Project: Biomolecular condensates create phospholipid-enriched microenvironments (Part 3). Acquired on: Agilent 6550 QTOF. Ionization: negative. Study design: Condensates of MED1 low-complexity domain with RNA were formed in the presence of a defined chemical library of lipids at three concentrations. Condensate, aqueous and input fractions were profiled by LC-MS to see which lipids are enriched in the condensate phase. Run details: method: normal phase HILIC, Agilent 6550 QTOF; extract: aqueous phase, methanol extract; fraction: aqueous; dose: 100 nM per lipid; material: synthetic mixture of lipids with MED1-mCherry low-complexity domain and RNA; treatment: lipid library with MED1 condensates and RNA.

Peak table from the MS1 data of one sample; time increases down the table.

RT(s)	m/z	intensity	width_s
1137	306.962	1.4e4	80
1137	170.991	8.9e3	16
1137	347.066	8.3e3	17
1137	284.268	7.4e3	32
1137	263.165	6.8e3	14
1137	154.063	6.4e3	6
1137	511.166	5.8e3	14
1137	164.985	5.7e3	14
1137	210.932	2.9e4	21
1137	199.098	1.4e4	103
1137	281.070	8.6e3	19
1137	209.934	7.8e3	13
1137	182.986	7.7e3	12
1137	249.185	7.1e3	28
1137	214.968	7.0e3	27
1137	157.087	6.2e3	18
1137	376.986	5.9e3	24
1137	407.161	4.9e3	6
1138	253.144	2.4e4	118
1138	220.991	1.7e4	111
1138	227.092	1.6e4	25
1138	247.940	1.4e4	53
1138	257.139	1.4e4	29
1138	152.007	1.2e4	104
1138	235.005	7.4e3	30
1138	234.005	7.1e3	16
1138	358.995	7.0e3	20
1138	297.280	6.9e3	35
1138	255.124	6.7e3	12
1138	408.992	6.2e3	13
1138	120.960	6.0e3	7
1138	530.998	5.5e3	5
1140	281.103	2.3e4	115
1140	260.956	1.7e4	108
1140	417.072	1.3e4	24
1140	247.170	1.3e4	105
1140	327.181	1.1e4	20
1140	120.977	9.8e3	48
1140	192.911	8.4e3	11
1140	270.991	6.7e3	13
1140	378.944	6.6e3	26
1140	191.017	6.5e3	5
1140	209.154	6.2e3	16
1140	213.113	6.0e3	10
1140	132.033	5.9e3	7
1140	127.076	3.6e4	43
1140	324.190	1.9e4	59
1140	226.989	1.5e4	110
1140	312.900	1.3e4	23
1140	430.835	8.4e3	27
1140	316.937	7.5e3	23
1140	269.103	7.0e3	17
1140	365.929	6.6e3	13
1142	255.160	1.3e4	105
1142	170.082	1.3e4	19
1142	265.180	1.0e4	101
1142	129.019	9.7e3	23
1142	374.894	9.7e3	36
1142	306.908	8.7e3	22
1142	236.105	7.2e3	14
1142	379.252	7.1e3	24
1142	277.145	1.1e4	40
1142	396.870	1.1e4	19
1142	302.930	9.7e3	27
1142	340.925	9.2e3	32
1143	272.088	1.5e4	16
1143	418.031	9.4e3	25
1144	325.168	1.9e4	28
1144	156.029	1.7e4	57
1144	273.889	1.0e4	12
1145	307.191	3.7e4	114
1145	279.196	1.6e4	43
1145	317.043	1.3e4	12
1145	339.182	1.3e4	81
1146	248.940	1.5e4	26
1146	389.164	1.4e4	16
1147	88.988	1.4e4	9
1148	136.992	2.1e4	116
1149	419.174	2.4e4	38
1149	196.905	1.4e4	16
1150	346.000	2.1e4	21
1150	307.154	2.0e4	50
1151	311.177	1.9e4	31
1152	121.031	1.9e4	114
1154	261.073	2.6e4	39
1158	215.068	2.3e4	25
1165	308.107	2.4e4	51
1169	195.906	3.3e4	124
1178	289.269	3.3e4	11
1183	289.264	3.4e4	7
1197	289.270	3.7e4	15
1198	391.008	3.0e4	96
1199	288.950	3.3e4	170
1199	131.035	2.5e4	10
1208	251.129	2.4e4	6
1215	277.181	2.4e4	15
1220	251.129	2.5e4	40
1224	369.060	3.9e4	160
1228	289.278	3.8e4	15
1238	491.045	2.8e4	97
